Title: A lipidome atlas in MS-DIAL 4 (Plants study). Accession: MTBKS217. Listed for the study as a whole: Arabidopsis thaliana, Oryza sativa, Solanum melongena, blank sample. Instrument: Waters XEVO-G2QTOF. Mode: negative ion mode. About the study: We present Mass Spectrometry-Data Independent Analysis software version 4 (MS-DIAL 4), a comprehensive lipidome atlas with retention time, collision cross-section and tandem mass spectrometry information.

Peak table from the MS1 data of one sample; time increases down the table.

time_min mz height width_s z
7.26 125.0347 2.4e2 1 -
7.26 159.8939 2.3e2 3 -
7.26 189.8638 2.2e2 2 -
7.28 257.8197 4.8e2 2 -
7.28 195.8096 4.3e2 4 -
7.28 187.9418 3.7e2 2 -
7.28 112.9858 2.3e2 7 -
7.29 517.4588 3.1e2 2 -
7.30 137.0358 4.6e2 2 -
7.30 820.5905 3.1e2 3 -
7.30 938.5358 4.8e2 5 -
7.30 110.0411 2.8e2 3 -
7.30 119.9481 2.8e2 3 -
7.31 110.0358 4.0e2 12 -
7.31 819.5867 6.1e2 3 -
7.31 124.0546 4.0e2 3 -
7.31 245.9501 3.1e2 1 -
7.32 257.8201 3.9e2 2 -
7.32 144.9230 3.5e2 5 -
7.32 189.8630 2.5e2 2 -
7.33 101.9329 3.9e2 5 -
7.33 144.8800 3.8e2 4 -
7.33 573.5224 3.5e2 9 -
7.33 939.5351 3.4e2 4 -
7.33 102.9308 2.9e2 1 -
7.34 150.0681 2.5e2 5 -
7.34 160.8918 2.3e2 4 -
7.34 249.9802 3.8e2 2 -
7.34 219.8444 3.5e2 3 -
7.34 134.0355 3.3e2 10 -
7.35 146.9622 2.7e2 1 -
7.35 108.0181 2.5e2 2 -
7.35 231.9327 3.5e2 2 -
7.35 127.0526 3.3e2 3 -
7.35 201.9571 2.3e2 2 -
7.36 137.0373 2.3e2 2 -
7.36 255.8228 4.3e2 8 -
7.36 125.0361 2.9e2 9 -
7.36 102.9331 2.5e2 5 -
7.36 833.6642 2.8e2 3 -
7.37 110.0455 3.7e2 3 -
7.38 952.5155 6.1e2 3 1
7.38 669.4558 3.0e2 13 -
7.38 953.5314 5.1e2 2 -
7.38 221.8424 3.7e2 4 -
7.39 124.0515 4.9e2 13 -
7.39 981.5815 3.7e2 2 -
7.39 245.9478 2.6e2 4 -
7.39 144.9213 4.6e2 3 -
7.40 696.4720 2.8e2 2 -
7.40 156.9796 2.7e2 5 -
7.41 142.8827 3.8e2 16 -
7.41 951.5020 3.1e2 5 -
7.41 146.9638 2.5e2 9 -
7.41 938.5210 2.5e2 3 -
7.42 534.5309 4.2e2 6 -
7.42 655.4494 4.2e2 3 -
7.42 148.0478 2.4e2 2 -
7.42 998.8156 2.3e2 5 -
7.43 199.8023 3.5e2 4 -
7.43 645.5577 3.0e2 3 -
7.44 199.8060 6.4e2 5 -
7.44 187.9427 3.4e2 8 -
7.44 668.3547 3.3e2 4 -
7.45 123.0527 3.1e2 4 -
7.45 200.8616 2.2e2 6 -
7.46 159.9763 5.1e2 6 -
7.46 694.4467 3.2e2 6 -
7.46 136.0509 2.6e2 5 -
7.47 637.5565 3.9e2 4 -
7.47 221.8394 2.6e2 4 -
7.49 224.9016 2.5e2 4 -
7.51 693.4461 3.6e2 3 -
7.51 162.8943 2.9e2 2 -
7.51 201.9566 2.7e2 3 -
7.51 612.5523 6.0e2 3 -
7.51 136.0545 3.8e2 2 -
7.51 671.4588 3.6e2 3 -
7.51 146.8761 2.3e2 3 -
7.52 107.0260 2.7e2 3 -
7.52 951.5137 4.4e2 3 -
7.52 219.8459 4.3e2 3 -
7.52 116.9316 2.7e2 2 -
7.52 112.9858 2.7e2 3 -
7.52 939.5362 2.5e2 2 -
7.52 245.9520 2.3e2 3 -
7.52 123.0567 3.3e2 10 -
7.53 174.9542 2.4e2 1 -
7.54 150.0663 2.8e2 3 -
7.54 938.5330 4.8e2 4 -
7.54 136.0485 2.8e2 2 -
7.54 671.4701 3.5e2 4 -
7.55 197.8076 3.4e2 2 -
7.55 144.8805 5.1e2 4 -
7.55 134.0390 2.2e2 2 -
7.56 231.9314 4.4e2 13 -
7.56 257.8167 2.8e2 3 -
7.56 187.9402 4.4e2 4 -
7.56 196.8845 3.6e2 4 -
7.56 221.8442 2.6e2 3 -
7.56 182.8348 2.2e2 4 -
7.57 670.5746 6.0e2 2 -
7.57 144.9233 3.5e2 6 -
7.58 199.8036 2.3e2 4 -
7.58 937.5370 6.9e2 5 1
7.58 320.7245 2.8e2 3 -
7.59 255.8249 4.4e2 5 -
7.59 197.8099 4.1e2 3 -
7.59 200.8602 2.7e2 3 -
7.60 195.8147 3.2e2 3 -
7.60 134.8941 2.4e2 4 -
7.60 110.0362 3.1e2 6 -
7.60 112.9896 2.4e2 3 -
7.61 601.5664 2.7e2 2 -
7.61 669.4424 2.2e2 5 -
7.61 137.0115 2.6e2 5 -
7.62 146.9674 3.9e2 2 -
7.62 943.7732 3.7e2 4 -
7.62 102.9332 2.3e2 5 -
7.62 943.7552 4.0e2 4 -
7.62 695.4672 3.3e2 3 -
7.63 195.8106 3.7e2 6 -
7.63 150.0668 2.3e2 2 -
7.63 137.0083 3.0e2 3 -
7.64 142.8846 5.2e2 4 -
7.64 245.9499 3.4e2 6 -
7.64 969.7833 2.7e2 3 -
7.64 110.0333 2.6e2 2 -
7.64 107.0258 2.2e2 3 -
7.65 146.9638 5.7e2 3 -
7.65 123.0561 5.2e2 6 -
7.66 124.0511 5.9e2 3 -
7.66 101.9353 3.7e2 3 -
7.66 259.8167 2.9e2 2 -
7.66 113.0357 2.4e2 2 -
7.67 136.0496 3.9e2 3 -
7.67 695.4678 3.7e2 4 -
7.67 144.9233 3.6e2 7 -
7.67 221.8432 3.1e2 2 -
7.67 485.2870 3.8e2 3 -
7.67 134.0357 3.5e2 1 -
7.67 322.7208 2.2e2 4 -
7.68 548.5527 3.9e2 2 -
7.68 159.9778 5.6e2 12 -
7.68 197.8090 3.7e2 3 -
7.68 195.8087 3.0e2 1 -
7.69 112.9968 3.7e2 2 -
7.69 231.9348 3.5e2 2 -
7.69 219.8435 3.2e2 2 -
7.69 159.8943 2.3e2 2 -
7.70 937.5255 4.3e2 2 -
7.70 160.8923 2.2e2 2 -
7.70 951.5216 3.2e2 2 -
7.70 651.5727 6.4e2 4 -
7.70 231.9299 4.0e2 2 -
7.70 243.9533 2.7e2 1 -
7.70 479.4922 2.2e2 2 -
7.71 695.4604 6.7e2 2 -
7.71 671.4654 5.4e2 7 -
7.71 221.8406 2.6e2 2 -
7.71 127.0526 2.5e2 5 -
7.71 694.4560 2.2e2 5 -
7.72 320.7177 2.6e2 3 -
7.72 134.0389 3.2e2 4 -
7.72 952.5135 3.1e2 4 -
7.72 135.0564 2.6e2 1 -
7.73 219.8500 2.9e2 3 -
7.73 148.0512 2.6e2 4 -
7.73 257.8200 4.8e2 9 -
7.73 200.8584 2.8e2 1 -
7.73 627.5602 2.6e2 1 -
7.73 137.0087 2.4e2 5 -
7.73 693.4591 3.8e2 2 -
7.73 150.0656 2.5e2 2 -
7.73 258.8983 2.2e2 1 -
7.74 146.9647 4.1e2 4 -
7.74 187.9418 3.7e2 4 -
7.74 626.5615 3.2e2 2 -
7.74 125.0358 3.1e2 5 -
7.74 121.0401 2.9e2 3 -
7.74 181.9388 2.2e2 4 -
7.75 625.5586 4.7e2 6 -
7.75 112.9844 3.2e2 2 -
7.75 377.2798 2.5e2 3 -
7.75 146.9236 3.1e2 2 -
7.75 146.8809 2.3e2 2 -
7.76 110.0414 2.8e2 4 -
7.76 187.9442 4.3e2 3 -
7.76 136.0509 3.8e2 4 -
7.76 219.8470 4.4e2 2 -
7.76 299.8621 2.6e2 1 -
7.77 951.5107 3.9e2 1 -
7.77 746.6052 2.8e2 3 1
7.77 162.8948 2.6e2 2 -
7.78 226.8998 3.0e2 3 -
7.78 148.0542 2.8e2 5 -
7.78 952.5206 4.3e2 2 -
7.78 255.8233 3.7e2 9 -
7.78 101.9333 3.7e2 18 -
7.78 137.0365 2.9e2 2 -
